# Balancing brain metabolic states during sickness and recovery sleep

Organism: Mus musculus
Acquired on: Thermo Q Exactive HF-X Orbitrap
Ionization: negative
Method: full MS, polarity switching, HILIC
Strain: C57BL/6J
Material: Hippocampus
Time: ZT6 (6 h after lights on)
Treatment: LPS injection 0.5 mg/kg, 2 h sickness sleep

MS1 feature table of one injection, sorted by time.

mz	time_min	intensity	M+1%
225.1858	1.36	3.0e5	-
317.2119	1.36	2.8e5	-
109.0405	1.38	1.8e6	-
91.0300	1.38	1.3e6	-
239.0595	1.38	1.2e6	-
82.0409	1.38	1.1e6	-
223.0281	1.38	1.0e6	-
92.0253	1.38	9.3e5	-
110.0358	1.38	6.1e5	-
77.2714	1.38	5.9e5	-
163.0619	1.38	5.5e5	-
77.2721	1.38	4.0e5	-
311.2226	1.38	3.8e5	-
277.2171	1.38	3.6e5	-
716.5238	1.38	3.4e5	-
297.0469	1.38	3.3e5	-
347.2099	1.40	4.2e6	47
283.2529	1.40	2.5e6	31
283.3005	1.40	2.4e6	-
165.0407	1.40	2.0e6	-
697.2919	1.40	5.3e5	43
285.2066	1.40	3.7e5	-
608.3205	1.40	3.3e5	-
149.0093	1.40	3.2e5	-
253.1444	1.40	2.8e5	-
101.0607	1.42	4.5e6	-
171.1389	1.42	2.6e6	-
711.4230	1.42	1.5e6	47
313.0784	1.42	7.2e5	-
93.0344	1.44	3.8e6	-
866.5560	1.44	1.2e6	52
283.2464	1.44	7.8e5	-
283.2353	1.44	6.3e5	-
298.2464	1.44	5.8e5	-
213.1495	1.44	5.1e5	-
301.1597	1.44	5.1e5	-
283.1771	1.44	4.9e5	-
315.2536	1.44	4.6e5	-
655.4216	1.44	3.1e5	-
299.1860	1.44	3.0e5	-
693.4124	1.44	3.0e5	-
820.5720	1.45	4.3e6	50
283.2241	1.45	3.2e6	17
311.2954	1.45	2.5e6	25
568.2679	1.45	1.7e6	32
842.5563	1.45	1.7e6	58
283.2500	1.45	1.3e6	-
339.3265	1.45	8.0e5	-
868.5714	1.45	7.4e5	60
870.5875	1.45	7.2e5	-
848.6028	1.45	5.9e5	57
297.2799	1.45	5.5e5	-
286.2713	1.45	5.2e5	-
284.3043	1.45	4.9e5	-
818.5559	1.45	4.7e5	-
846.5873	1.45	4.6e5	62
673.4814	1.45	4.2e5	-
351.2175	1.45	3.3e5	-
202.0906	1.45	3.3e5	-
313.1806	1.45	3.0e5	-
391.2486	1.45	3.0e5	-
419.2930	1.47	4.2e6	25
449.3035	1.47	3.5e6	24
269.2484	1.47	2.4e6	21
436.2532	1.47	1.2e6	-
93.0012	1.47	8.5e5	-
699.4973	1.47	5.9e5	62
310.3113	1.47	4.0e5	-
522.2834	1.47	3.6e5	-
793.5443	1.47	3.3e5	-
417.3219	1.47	3.3e5	-
286.2020	1.47	3.3e5	-
70.8174	1.49	4.6e6	-
297.2432	1.49	2.9e6	-
401.2906	1.49	2.5e6	27
71.0677	1.49	1.1e6	-
145.0505	1.49	9.6e5	-
285.1259	1.49	8.9e5	-
71.0683	1.49	8.8e5	-
794.5561	1.49	5.7e5	-
619.2889	1.49	4.9e5	-
771.5053	1.49	4.3e5	-
395.2435	1.49	3.9e5	-
211.1338	1.49	3.7e5	-
758.5709	1.49	3.6e5	-
277.1554	1.49	3.3e5	-
291.1960	1.49	3.1e5	-
296.2592	1.51	3.4e6	24
344.2804	1.51	1.3e6	19
457.1867	1.51	1.1e6	-
70.5709	1.51	9.9e5	-
70.5716	1.51	9.7e5	-
329.2694	1.51	8.9e5	-
219.1025	1.51	8.4e5	-
285.2219	1.51	8.2e5	-
403.3062	1.51	6.6e5	-
281.8807	1.51	6.1e5	-
284.6578	1.51	6.1e5	-
393.2776	1.51	5.8e5	-
127.0399	1.51	4.5e5	-
201.1131	1.51	3.2e5	-
143.1075	1.53	4.1e6	-
133.0657	1.53	3.4e6	14
298.2748	1.53	2.1e6	26
205.1596	1.53	1.2e6	-
255.2412	1.53	1.0e6	-
97.0294	1.53	9.3e5	-
314.2698	1.53	8.2e5	-
326.2699	1.53	7.2e5	-
723.5958	1.53	4.7e5	-
141.0920	1.53	4.6e5	-
186.1134	1.53	4.3e5	-
373.2593	1.53	4.2e5	-
371.2800	1.53	4.0e5	-
385.1786	1.53	3.9e5	-
336.3271	1.53	3.7e5	-
185.1182	1.53	3.4e5	-
451.2449	1.53	3.1e5	-
174.0406	1.55	2.5e6	-
85.0294	1.55	1.6e6	-
283.2760	1.55	1.3e6	-
280.2648	1.55	1.1e6	32
282.2423	1.55	6.7e5	-
282.2711	1.55	6.6e5	-
189.0920	1.55	6.3e5	-
792.5407	1.55	5.1e5	-
255.2431	1.55	4.1e5	-
125.0970	1.55	4.1e5	-
283.1780	1.55	4.0e5	-
871.5904	1.55	3.8e5	-
163.0763	1.55	3.7e5	-
191.0713	1.55	3.1e5	-
227.1288	1.55	3.0e5	-
243.1712	1.55	3.0e5	-
242.1761	1.57	4.2e6	15
184.9610	1.57	2.2e6	-
312.2543	1.57	8.3e5	-
199.1338	1.57	3.3e5	-
145.0869	1.57	3.0e5	-
187.0069	1.57	3.0e5	-
209.1182	1.57	3.0e5	-
87.0451	1.58	3.8e6	-
791.5928	1.58	3.8e5	-
255.2210	1.58	2.9e5	-
528.3094	1.60	8.1e5	30
155.1076	1.60	6.3e5	-
283.2290	1.60	5.7e5	-
268.2643	1.60	3.7e5	-
789.5773	1.60	3.0e5	52
268.2283	1.60	3.0e5	-
112.9854	1.62	3.7e6	-
226.1812	1.62	2.0e6	14
185.0276	1.62	5.3e5	-
91.0301	1.62	5.1e5	-
193.0868	1.62	3.1e5	-
219.1753	1.64	3.5e6	-
73.0294	1.64	3.0e6	-
462.2989	1.64	1.8e6	29
480.3094	1.64	1.4e6	34
212.1655	1.64	6.0e5	-
464.3142	1.64	5.4e5	39
241.0845	1.64	4.8e5	-
229.1556	1.64	3.7e5	-
282.2444	1.64	3.5e5	-
500.2782	1.66	4.5e6	27
138.0195	1.66	3.3e6	-
478.2937	1.66	2.9e6	25
83.0250	1.66	1.5e6	-
109.0406	1.66	1.3e6	-
107.0362	1.66	7.2e5	-
228.1604	1.66	6.4e5	-
163.0622	1.66	5.4e5	-
214.0542	1.66	4.1e5	-
124.0515	1.66	3.8e5	-
150.0671	1.66	3.7e5	-
215.1105	1.66	3.3e5	-
111.0562	1.66	3.3e5	-
514.2840	1.66	2.9e5	-
143.1076	1.68	3.9e6	-
241.1080	1.68	3.3e5	-
153.0920	1.68	3.2e5	-
199.7694	1.68	3.0e5	-
129.0920	1.70	2.7e6	-
171.1026	1.70	1.7e6	-
282.2767	1.70	8.2e5	-
436.2830	1.70	5.9e5	27
113.0607	1.70	4.8e5	-
628.3257	1.70	3.3e5	-
155.0712	1.70	3.2e5	-
300.1814	1.71	2.1e6	16
452.2781	1.71	1.7e6	25
357.2030	1.71	1.0e6	-
483.1160	1.71	6.9e5	-
457.2358	1.71	4.4e5	-
300.1576	1.71	3.4e5	-
463.2831	1.73	7.2e5	26
345.2068	1.73	5.5e5	-
149.0606	1.73	4.8e5	-
137.0242	1.73	3.4e5	-
584.3572	1.75	2.3e6	34
202.1084	1.75	8.4e5	-
170.1185	1.75	5.3e5	-
522.3562	1.75	4.2e5	-
582.3414	1.77	4.6e6	29
437.2670	1.77	2.0e6	27
131.0712	1.77	1.7e6	-
254.1162	1.77	1.3e6	-
157.0869	1.77	1.0e6	-
461.2673	1.77	1.0e6	23
520.3407	1.77	8.6e5	28
206.0821	1.77	8.2e5	-
152.9957	1.77	6.7e5	-
604.3258	1.77	6.1e5	32
419.2567	1.77	4.3e5	-
490.2937	1.77	3.9e5	-
494.3251	1.79	3.2e6	20
73.0294	1.79	2.7e6	4
106.0409	1.79	2.1e6	-
222.0263	1.79	1.6e6	-
464.2778	1.79	1.5e6	25
172.0978	1.79	1.1e6	-
468.2490	1.79	8.3e5	26
180.0192	1.79	7.2e5	-
236.0926	1.79	5.4e5	-
165.0555	1.79	5.1e5	-
185.0817	1.79	4.6e5	-
225.1859	1.79	4.4e5	-
580.3255	1.79	3.7e5	-
554.3098	1.79	3.5e5	-
492.3095	1.79	3.4e5	-
173.1181	1.79	3.4e5	-
111.0450	1.79	3.3e5	-
85.0294	1.81	2.6e6	-
129.0556	1.81	9.4e5	-
135.0450	1.81	8.8e5	-
159.1025	1.81	6.1e5	-
157.0504	1.81	5.1e5	-
170.0822	1.81	4.6e5	-
297.1342	1.81	4.5e5	-
143.0348	1.81	4.3e5	-
158.0821	1.81	4.2e5	-
236.1057	1.81	3.8e5	-
103.0400	1.83	2.4e6	-
107.0362	1.83	1.8e6	-
123.0562	1.83	1.2e6	-
78.9590	1.83	1.1e6	-
306.0763	1.83	7.7e5	-
186.1135	1.83	6.9e5	-
244.1188	1.83	6.9e5	-
201.1131	1.83	6.5e5	-
130.0507	1.83	5.6e5	-
310.1295	1.83	4.8e5	-
148.0515	1.83	4.0e5	-
137.0355	1.83	3.8e5	-
133.9916	1.83	3.6e5	-
215.0923	1.83	3.5e5	-
136.0514	1.83	3.2e5	-
122.0358	1.83	3.2e5	-
173.0453	1.83	3.1e5	-
134.0359	1.83	3.1e5	-
226.1083	1.83	3.0e5	-
128.0352	1.84	4.2e6	-
169.0981	1.84	3.4e6	8
123.0215	1.84	2.9e6	4
188.0927	1.84	1.8e6	9
179.0113	1.84	1.3e6	-
132.0566	1.84	7.1e5	-
121.0518	1.84	6.4e5	-
163.0624	1.84	5.1e5	-
133.0518	1.84	3.1e5	-
146.0457	1.84	2.9e5	-
187.0974	1.86	6.8e5	-
237.0913	1.86	6.1e5	-
86.9746	1.88	4.8e5	-
123.0215	1.90	3.5e6	3
156.9459	1.90	1.3e6	-
170.9967	1.90	1.3e6	-
75.0086	1.90	1.2e6	-
102.0559	1.90	1.0e6	-
234.9232	1.90	4.8e5	-
147.0297	1.90	4.5e5	-
140.0715	1.90	4.3e5	-
116.9283	1.90	4.1e5	-
159.0660	1.90	3.9e5	-
138.0195	1.92	3.7e6	-
96.9695	1.92	2.5e6	-
166.9935	1.92	1.5e6	-
171.0661	1.92	6.8e5	10
242.1032	1.92	5.2e5	15
189.0766	1.92	3.1e5	-
77.0128	1.96	6.8e5	-
93.0344	1.98	4.2e6	-
166.9935	1.99	1.3e6	-
377.1418	1.99	4.5e5	14
172.9577	1.99	3.8e5	-
73.0294	2.01	2.9e6	-
219.1752	2.05	4.1e6	-
93.0344	2.07	4.1e6	-
143.1075	2.07	3.2e6	-
89.0243	2.07	2.8e6	-
121.0293	2.12	4.6e6	-
74.9966	2.12	9.5e5	-
121.0405	2.12	7.7e5	-
157.1232	2.14	4.7e6	-
219.1752	2.14	3.9e6	-
143.1075	2.14	3.6e6	-
123.9018	2.14	5.2e5	-
129.0385	2.14	3.2e5	-
75.0142	2.16	4.2e6	-
75.0069	2.16	2.1e6	-
84.0090	2.18	1.8e6	-
107.9340	2.18	2.9e5	-
185.1545	2.20	5.2e5	-
150.0040	2.20	3.0e5	-
105.9358	2.22	5.5e5	-
87.0450	2.24	3.5e6	-
75.0124	2.24	1.5e6	-
93.0012	2.24	1.1e6	-
75.0203	2.24	1.0e6	-
108.9960	2.24	3.0e5	-
93.0344	2.27	4.6e6	-
143.1075	2.27	3.8e6	-
138.0194	2.27	3.7e6	-
75.0049	2.27	1.4e6	-
75.1982	2.27	6.5e5	-
74.8198	2.27	6.2e5	-
74.9970	2.27	4.9e5	-
74.9995	2.27	2.9e5	-
128.0351	2.29	4.4e6	-
75.0204	2.29	1.1e6	-
244.9079	2.29	3.0e5	-
75.0059	2.33	1.1e6	-
101.0607	2.35	4.3e6	-
75.0140	2.35	3.3e6	6
73.0295	2.35	2.9e6	-
75.0053	2.35	1.2e6	-
128.0353	2.37	3.7e6	-
135.9707	2.37	4.0e5	-
93.0344	2.39	4.4e6	-
219.1752	2.39	3.9e6	-
143.1075	2.39	3.6e6	-
138.0194	2.39	3.5e6	-
73.0295	2.41	3.2e6	-
96.9695	2.41	1.7e6	-
121.0405	2.42	2.2e6	-
121.0293	2.44	4.4e6	-
133.0517	2.44	4.2e5	-
75.0034	2.48	3.7e6	-
117.0555	2.48	1.5e6	-
91.0300	2.48	5.7e5	-
75.0207	2.48	5.4e5	-
75.0102	2.50	3.2e6	-
77.0129	2.52	3.6e6	2
93.0344	2.54	4.2e6	-
129.0919	2.55	2.3e6	-
133.0517	2.55	1.4e6	-
147.0674	2.55	8.7e5	-
121.0405	2.63	4.2e6	-
87.0451	2.65	3.5e6	-
145.0518	2.65	3.4e6	-
147.0675	2.65	2.1e6	-
121.0518	2.65	1.9e6	-
171.0676	2.65	1.8e6	-
157.0518	2.65	1.6e6	-
146.0722	2.65	1.0e6	-
161.0831	2.65	9.6e5	-
200.0940	2.65	7.7e5	-
134.0722	2.65	7.2e5	-
189.0781	2.65	7.2e5	-
212.0941	2.65	5.2e5	-
185.0833	2.65	5.0e5	-
164.0827	2.65	4.3e5	-
241.2171	2.65	3.9e5	-
115.0035	2.65	3.8e5	-
160.0515	2.65	3.6e5	-
135.0562	2.65	3.5e5	-
187.0624	2.65	3.4e5	-
173.0468	2.65	3.2e5	-
169.0518	2.65	3.1e5	-
243.0997	2.65	3.0e5	-
91.0301	2.67	4.3e6	-
143.1075	2.67	3.3e6	-
133.0518	2.67	2.9e6	-
92.0253	2.67	2.4e6	-
105.0457	2.67	2.0e6	-
124.0514	2.67	1.7e6	-
159.0675	2.67	1.5e6	-
81.0457	2.67	1.2e6	-
108.0566	2.67	8.6e5	-
144.0565	2.67	7.7e5	-
116.9284	2.67	7.0e5	-
130.9440	2.67	5.5e5	-
100.0403	2.67	4.4e5	-
140.0464	2.67	3.7e5	-
165.0780	2.67	3.7e5	-
161.0468	2.67	3.5e5	-
115.9206	2.69	5.0e5	-
117.0556	2.70	2.8e6	-
248.0798	2.74	2.0e6	-
93.0345	2.76	3.6e6	-
